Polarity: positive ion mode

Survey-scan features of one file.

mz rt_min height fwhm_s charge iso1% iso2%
484.396 11.97 3.0e1 13 - - -
445.320 11.97 2.7e1 6 - - -
143.962 11.97 2.7e1 7 - - -
424.368 11.97 2.4e1 8 - - -
101.073 11.97 8.1e0 6 - - -
417.282 11.97 4.1e0 6 - - -
140.996 11.97 2.2e1 14 - - -
411.350 11.97 1.6e1 3 - - -
130.008 11.97 7.1e0 5 - - -
360.799 12.01 2.0e0 4 - - -
115.968 12.02 2.6e1 10 - - -
440.361 12.02 3.4e1 5 - - -
393.331 12.02 7.1e0 3 - - -
112.088 12.02 4.1e0 3 - - -
157.080 12.02 2.0e0 4 - - -
225.000 12.03 5.1e0 3 - - -
283.931 12.04 2.0e0 2 - - -
112.521 12.05 2.1e1 17 - - -
112.516 12.07 1.7e1 8 - - -
243.894 12.07 1.4e1 6 - - -
433.238 12.07 1.3e1 7 - - -
411.356 12.07 8.1e0 5 - - -
577.380 12.07 6.1e0 6 - - -
141.992 12.08 1.8e1 4 - - -
223.994 12.08 1.6e1 6 - - -
154.965 12.08 9.8e0 3 - - -
532.395 12.08 6.1e0 3 - - -
171.999 12.08 6.1e0 4 - - -
438.370 12.08 4.1e0 2 - - -
151.974 12.08 3.0e0 5 - - -
394.347 12.09 1.0e1 11 - - -
109.520 12.09 3.0e0 3 - - -
396.341 12.10 2.2e1 11 - - -
108.963 12.10 4.2e0 5 - - -
161.100 12.11 3.0e0 5 - - -
113.965 12.12 3.5e1 5 - - -
102.035 12.12 6.1e0 5 - - -
195.994 12.12 4.1e0 4 - - -
100.964 12.12 3.0e0 9 - - -
410.350 12.13 2.9e1 5 - - -
130.968 12.13 1.8e1 9 - - -
454.311 12.13 3.2e1 3 - - -
115.966 12.13 2.9e1 5 - - -
415.314 12.13 2.3e1 6 - - -
449.290 12.13 6.1e0 5 - - -
480.321 12.13 5.1e0 5 - - -
445.326 12.14 2.3e1 5 - - -
101.009 12.14 8.1e0 6 - - -
114.966 12.14 4.1e0 4 - - -
158.002 12.15 1.4e1 7 - - -
533.373 12.15 8.1e0 3 - - -
178.997 12.15 7.7e0 5 - - -
113.516 12.15 4.1e0 3 - - -
459.346 12.16 9.7e0 6 - - -
107.071 12.16 4.1e0 2 - - -
139.994 12.17 3.8e1 5 - - -
113.968 12.17 3.6e1 9 - - -
410.358 12.17 2.2e1 5 - - -
468.389 12.17 9.1e0 7 - - -
167.978 12.17 3.0e0 6 - - -
128.954 12.19 2.9e1 5 - - -
358.277 12.19 1.3e1 4 - - -
124.961 12.19 8.1e0 4 - - -
114.016 12.19 6.1e0 4 - - -
423.340 12.19 1.5e1 6 - - -
455.303 12.19 1.3e1 5 - - -
337.302 12.19 1.1e1 5 - - -
579.313 12.19 8.1e0 3 - - -
105.969 12.19 3.0e0 4 - - -
380.340 12.20 2.4e1 3 - - -
379.318 12.20 2.3e1 5 - - -
484.388 12.20 1.5e1 3 - - -
101.511 12.20 8.1e0 4 - - -
159.969 12.20 7.1e0 4 - - -
380.346 12.21 2.5e1 5 - - -
117.970 12.21 9.9e0 6 - - -
195.995 12.22 4.1e0 4 - - -
223.988 12.23 1.4e1 4 - - -
137.967 12.23 1.1e1 8 - - -
532.376 12.24 5.1e0 5 - - -
127.964 12.24 4.1e0 4 - - -
327.252 12.24 9.1e0 6 - - -
427.332 12.24 8.3e0 3 - - -
110.525 12.24 7.4e0 5 - - -
145.957 12.25 1.5e1 5 - - -
101.070 12.25 1.1e1 7 - - -
102.039 12.25 8.1e0 3 - - -
112.164 12.25 4.1e0 3 - - -
311.252 12.25 2.0e0 5 - - -
160.977 12.25 2.0e0 4 - - -
128.959 12.26 2.1e1 4 - - -
321.911 12.26 2.0e0 4 - - -
186.968 12.27 3.4e1 4 - - -
100.013 12.27 1.9e1 6 - - -
114.968 12.27 6.1e0 3 - - -
101.014 12.27 5.3e0 6 - - -
140.959 12.28 1.3e1 5 - - -
182.997 12.28 1.1e1 5 - - -
153.956 12.28 1.0e1 6 - - -
114.018 12.28 8.1e0 10 - - -
130.970 12.29 1.7e1 6 - - -
579.295 12.29 1.0e1 3 - - -
112.923 12.29 3.0e0 4 - - -
358.818 12.29 3.0e0 2 - - -
110.021 12.30 3.6e1 38 - - -
272.892 12.30 4.1e0 4 - - -
113.966 12.30 3.8e1 10 - - -
111.907 12.30 3.0e0 3 - - -
437.364 12.31 2.0e0 4 - - -
101.970 12.32 7.1e0 3 - - -
566.561 12.32 2.0e0 5 - - -
140.998 12.33 2.5e1 10 - - -
142.988 12.33 1.3e1 6 - - -
449.302 12.34 5.5e0 6 - - -
130.966 12.35 1.5e1 6 - - -
156.992 12.35 1.0e1 4 - - -
113.518 12.35 3.0e0 4 - - -
243.889 12.36 1.6e1 4 - - -
159.964 12.36 1.4e1 3 - - -
127.972 12.36 5.1e0 5 - - -
296.901 12.36 3.0e0 7 - - -
101.076 12.37 1.3e1 5 - - -
597.302 12.37 4.1e0 7 - - -
102.039 12.37 2.0e0 3 - - -
117.965 12.38 1.1e1 7 - - -
493.317 12.38 5.1e0 3 - - -
102.506 12.38 4.1e0 7 - - -
284.912 12.39 1.1e1 4 - - -
158.007 12.39 1.0e1 5 - - -
241.887 12.40 2.4e1 9 - - -
114.074 12.40 2.0e0 3 - - -
523.372 12.41 1.4e1 4 - - -
101.012 12.41 1.0e1 4 - - -
130.972 12.41 1.8e1 3 - - -
282.924 12.41 1.0e1 4 - - -
213.901 12.41 5.1e0 5 - - -
113.019 12.42 2.3e1 8 - - -
242.893 12.43 6.8e0 4 - - -
101.508 12.44 1.4e1 4 - - -
284.903 12.44 1.1e1 5 - - -
174.970 12.44 3.0e0 5 - - -
416.339 12.44 2.0e0 4 - - -
111.086 12.45 3.0e0 6 - - -
186.969 12.46 3.2e1 8 - - -
291.890 12.46 5.1e0 5 - - -
109.982 12.46 3.0e0 4 - - -
137.971 12.47 1.3e1 3 - - -
561.405 12.47 7.1e0 6 - - -
100.016 12.48 1.2e1 4 - - -
109.967 12.48 6.1e0 4 - - -
102.033 12.48 6.1e0 6 - - -
145.962 12.49 1.4e1 5 - - -
112.964 12.49 9.7e0 7 - - -
111.801 12.49 3.7e0 3 - - -
115.970 12.50 2.4e1 15 - - -
286.922 12.51 8.1e0 3 - - -
122.963 12.53 4.1e0 4 - - -
130.965 12.54 1.6e1 4 - - -
145.951 12.54 1.5e1 3 - - -
154.967 12.54 1.3e1 4 - - -
178.991 12.54 7.1e0 5 - - -
102.507 12.54 4.2e0 5 - - -
126.980 12.54 4.1e0 6 - - -
142.958 12.55 3.5e0 4 - - -
430.745 12.55 2.0e0 4 - - -
142.990 12.56 1.6e1 5 - - -
158.006 12.56 1.2e1 4 - - -
301.155 12.56 1.1e1 5 - - -
480.297 12.57 2.0e0 5 - - -
144.987 12.58 9.7e0 3 - - -
125.967 12.58 7.1e0 5 - - -
111.944 12.58 4.1e0 5 - - -
145.958 12.59 1.6e1 4 - - -
131.536 12.59 5.1e0 4 - - -
110.954 12.59 4.4e0 2 - - -
112.522 12.60 2.4e1 10 - - -
100.014 12.60 1.6e1 12 - - -
101.075 12.60 1.4e1 4 - - -
482.430 12.60 5.1e0 2 - - -
165.991 12.61 2.1e1 11 - - -
111.812 12.61 5.1e0 4 - - -
143.962 12.62 3.3e1 4 - - -
182.964 12.63 2.7e1 7 - - -
130.967 12.64 1.6e1 6 - - -
102.032 12.64 6.1e0 9 - - -
182.969 12.65 3.4e1 4 - - -
113.017 12.65 2.7e1 17 - - -
153.960 12.66 7.1e0 4 - - -
149.946 12.66 3.0e0 4 - - -
522.364 12.67 2.6e1 3 - - -
149.027 12.67 1.9e1 5 - - -
100.010 12.67 1.8e1 4 - - -
115.966 12.68 3.0e1 13 - - -
137.971 12.68 1.2e1 2 - - -
112.970 12.68 1.1e1 5 - - -
156.988 12.68 9.9e0 6 - - -
101.071 12.68 9.1e0 10 - - -
267.904 12.68 4.1e0 4 - - -
157.999 12.68 7.6e0 4 - - -
523.348 12.68 5.1e0 5 - - -
